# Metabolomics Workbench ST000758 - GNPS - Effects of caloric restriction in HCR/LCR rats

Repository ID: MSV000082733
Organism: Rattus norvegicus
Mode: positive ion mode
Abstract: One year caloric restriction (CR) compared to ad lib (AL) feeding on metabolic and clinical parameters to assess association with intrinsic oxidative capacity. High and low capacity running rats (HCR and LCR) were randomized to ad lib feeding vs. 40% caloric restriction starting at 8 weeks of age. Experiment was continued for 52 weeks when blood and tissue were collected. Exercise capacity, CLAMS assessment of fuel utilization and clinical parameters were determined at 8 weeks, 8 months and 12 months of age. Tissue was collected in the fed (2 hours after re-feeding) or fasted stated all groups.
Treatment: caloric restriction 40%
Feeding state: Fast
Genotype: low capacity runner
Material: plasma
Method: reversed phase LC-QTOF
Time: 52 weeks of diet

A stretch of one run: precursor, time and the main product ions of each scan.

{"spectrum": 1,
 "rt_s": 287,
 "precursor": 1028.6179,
 "mz": [621.310,638.335,1028.609,565.246,509.187,391.285],
 "rel_int": [100,33,11,9,5,2]}

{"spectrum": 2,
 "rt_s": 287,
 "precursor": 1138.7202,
 "mz": [621.310,638.336,1138.717,565.247,509.182],
 "rel_int": [100,50,16,7,4]}

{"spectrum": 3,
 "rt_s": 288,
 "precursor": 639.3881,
 "mz": [622.311,566.250,510.188,509.185,454.126,336.181,565.248,335.177,453.122,279.115,621.310,272.210,280.118,623.946,223.052,271.206,624.141,623.361,224.055,623.733,620.320,624.327,215.143,398.064,397.060,216.146,624.533,434.158],
 "rel_int": [100,47,35,24,15,14,14,11,11,10,9,8,8,8,8,7,7,5,5,5,5,4,3,3,3,3,3,2]}

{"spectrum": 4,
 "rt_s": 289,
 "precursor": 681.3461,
 "mz": [621.309,509.184,565.247,453.122,335.177,279.114,271.206,223.052],
 "rel_int": [100,25,21,5,5,3,3,2]}

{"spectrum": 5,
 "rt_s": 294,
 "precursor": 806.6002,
 "mz": [788.560,184.073,747.497,623.507,369.348,803.979,566.328],
 "rel_int": [100,46,24,10,3,3,3]}

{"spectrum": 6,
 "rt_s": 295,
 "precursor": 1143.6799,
 "mz": [1143.678,643.292,523.373],
 "rel_int": [100,84,15]}

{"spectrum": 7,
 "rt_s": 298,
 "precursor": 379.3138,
 "mz": [379.312,214.953,149.023,256.963,232.963,258.956,258.963,113.135,172.943,154.937,184.077,258.971,249.073,198.963,318.965,276.964,275.004,267.085,256.219,225.133,123.117,257.972,276.977,319.149],
 "rel_int": [100,72,43,32,26,14,11,8,8,7,6,5,5,5,5,4,4,4,4,4,4,3,2,2]}

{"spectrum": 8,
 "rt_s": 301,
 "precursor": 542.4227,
 "mz": [383.331,542.420,507.343,365.321,525.386,369.354,225.007,355.343,325.289,173.135,247.237,525.324,525.464,507.438,253.036,271.046,157.094,287.272,495.277,489.474,241.014,525.416,495.311,367.333,328.180,175.148,243.015,149.139],
 "rel_int": [100,78,35,24,24,18,13,8,6,5,5,4,4,4,3,3,3,3,3,3,3,3,3,3,2,2,2,2]}

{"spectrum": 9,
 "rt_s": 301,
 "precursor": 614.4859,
 "mz": [369.351,614.480,597.451,229.109,161.131,579.445],
 "rel_int": [100,24,11,4,3,2]}

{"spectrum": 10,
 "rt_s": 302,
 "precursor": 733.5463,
 "mz": [733.540,383.330,369.352,716.517,282.280,715.535,697.514,333.202,365.190,306.278,189.169,184.072,698.503,351.216,392.285,337.268,384.333,365.161,347.190,370.356,731.221,679.510,655.406,367.343,215.174,135.116,410.384,716.566],
 "rel_int": [100,30,13,11,10,10,8,2,2,2,2,1,1,1,1,1,1,1,1,1,1,1,1,1,1,1,1,1]}

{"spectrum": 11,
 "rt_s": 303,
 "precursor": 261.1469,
 "mz": [98.977,160.003,158.995,201.064,99.983,159.037,177.008,141.002,201.026,141.039,166.094,159.055,116.984,200.021,99.993],
 "rel_int": [100,53,41,33,30,29,25,23,22,20,15,14,8,5,4]}

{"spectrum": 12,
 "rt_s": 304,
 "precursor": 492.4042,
 "mz": [102.128,475.301,363.174,492.402,419.242,251.045,307.109,419.226,475.270,60.085,88.114],
 "rel_int": [100,74,72,65,30,23,20,11,7,5,4]}

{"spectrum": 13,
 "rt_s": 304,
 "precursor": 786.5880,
 "mz": [786.589,768.579,369.352,184.074,367.335,751.550,383.209,733.512,383.334,715.511,769.564,365.191,185.076,733.543,186.080,370.355,195.061,347.186,367.207,766.560,384.335],
 "rel_int": [100,31,13,11,6,3,2,2,2,1,1,1,1,1,1,1,1,1,1,1,1]}

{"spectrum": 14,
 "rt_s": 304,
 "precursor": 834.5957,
 "mz": [816.585,184.073,775.485,651.497,391.287,553.343,427.321,771.528,219.175,774.503,798.554,552.342],
 "rel_int": [100,34,16,10,6,4,3,3,3,3,2,2]}

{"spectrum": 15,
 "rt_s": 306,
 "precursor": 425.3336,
 "mz": [425.340,313.180,369.246,257.111,57.073,149.096,257.127,397.312,255.147,408.403,205.155,249.149,233.152,408.349,239.153,247.169,416.330,352.360,351.224,175.077,311.201,299.167,147.080,245.160,233.041,205.169,149.020,408.385],
 "rel_int": [100,68,65,14,11,8,7,6,5,5,5,5,4,4,3,3,3,2,2,2,2,2,2,2,2,2,2,2]}

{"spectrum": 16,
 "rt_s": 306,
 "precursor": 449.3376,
 "mz": [449.341,59.063,408.365,393.081,350.356],
 "rel_int": [100,88,7,7,2]}

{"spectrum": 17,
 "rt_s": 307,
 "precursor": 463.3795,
 "mz": [445.366,463.383,427.351,417.381,177.087,403.378,149.098,430.087,446.114,385.351,335.073,403.349,177.100,95.087,341.014,223.059,179.060,179.072],
 "rel_int": [100,98,53,29,27,21,20,19,17,16,11,8,8,8,8,6,6,6]}

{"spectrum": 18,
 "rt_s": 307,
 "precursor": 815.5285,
 "mz": [797.588,815.530,219.174,184.073,798.511,413.266,353.232,632.532,711.449,796.586,785.597,658.372,580.345,185.072,195.034,362.169,798.464,797.529,766.523,686.354,686.414,163.125],
 "rel_int": [100,47,37,30,24,11,9,9,5,4,4,3,3,3,3,2,2,2,2,2,2,2]}

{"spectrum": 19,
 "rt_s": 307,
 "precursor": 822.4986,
 "mz": [822.489,804.555,763.484,184.073,639.498,604.335,506.363,787.581,507.360,386.166,819.961,518.320,782.465,787.541,601.527,784.580,341.302,787.602,219.174],
 "rel_int": [100,54,27,19,15,11,6,6,5,5,5,4,4,4,3,3,3,3,2]}

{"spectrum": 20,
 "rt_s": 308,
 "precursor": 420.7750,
 "mz": [317.179,420.775,335.188,385.348,411.764,367.336,353.204,323.225,245.082,371.207,341.233,256.961,159.118,163.016,121.103,257.003,181.027],
 "rel_int": [100,54,35,19,18,15,8,5,5,5,4,4,4,3,3,3,2]}

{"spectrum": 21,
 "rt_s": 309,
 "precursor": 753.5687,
 "mz": [735.549,369.349,753.561,367.208,718.537,384.337,383.331,184.074,266.983,370.348,189.157,385.219,717.549,247.245,243.210,369.322,736.501,385.129,229.197,349.223,331.205,147.115],
 "rel_int": [100,57,50,20,14,8,8,7,6,5,4,4,4,4,4,3,3,3,2,2,2,2]}

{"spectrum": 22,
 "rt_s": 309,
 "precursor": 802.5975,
 "mz": [784.580,802.590,184.073],
 "rel_int": [100,35,19]}

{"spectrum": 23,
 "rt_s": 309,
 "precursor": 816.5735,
 "mz": [816.570,798.594,184.073,756.557,808.607,369.348,799.508,781.560,763.539,807.565,757.527,367.328,383.323,429.363,391.282,383.364,369.382,249.150,447.204,781.513,425.234,353.238],
 "rel_int": [100,15,10,9,3,3,3,2,2,2,1,1,1,1,1,1,1,1,1,1,1,1]}

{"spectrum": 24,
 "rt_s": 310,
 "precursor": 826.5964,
 "mz": [808.581,826.589,184.073,767.508],
 "rel_int": [100,64,17,3]}

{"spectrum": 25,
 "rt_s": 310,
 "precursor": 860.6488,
 "mz": [784.584,802.592,860.647,184.073,801.513,842.608,832.576,825.524,832.620,842.557,775.531],
 "rel_int": [100,60,21,21,6,6,6,5,4,3,3]}

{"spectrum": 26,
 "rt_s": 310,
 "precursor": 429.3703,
 "mz": [429.370,369.195,383.346,165.095,205.118,163.115,137.097,191.106,59.066,193.212,149.093],
 "rel_int": [100,20,17,15,7,6,5,4,3,3,2]}

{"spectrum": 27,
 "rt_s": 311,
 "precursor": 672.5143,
 "mz": [637.482,672.520,337.275,655.527,655.473,369.354,655.432,637.519,619.468,521.388,449.155,119.087,637.302,283.214,367.335,567.388,199.152,415.032,265.199,637.409,630.331,308.253,637.508,387.310,655.319,285.229,283.200,133.094],
 "rel_int": [100,97,67,37,26,17,16,16,15,15,14,12,11,11,10,9,8,7,7,7,7,6,6,5,5,5,5,4]}

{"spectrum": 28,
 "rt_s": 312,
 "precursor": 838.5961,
 "mz": [820.588,184.072,785.587,779.465,779.512,782.412,785.544,809.591,821.603,789.497,803.588,779.496,767.571,369.358,829.519,829.552,820.667,803.543,802.580,778.509,666.543],
 "rel_int": [100,34,11,7,6,6,5,5,4,4,3,3,3,3,2,2,2,2,2,2,2]}

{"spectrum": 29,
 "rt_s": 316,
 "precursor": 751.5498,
 "mz": [751.549,383.328,369.353,184.071,384.335,733.542,383.209,370.365,734.551,734.529,365.195,715.511,383.358,385.328,203.107,161.131,163.074,333.210],
 "rel_int": [100,35,14,8,6,4,4,3,3,2,2,2,2,1,1,1,1,1]}

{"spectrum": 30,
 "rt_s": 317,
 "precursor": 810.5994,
 "mz": [810.596,792.587,184.073],
 "rel_int": [100,58,19]}
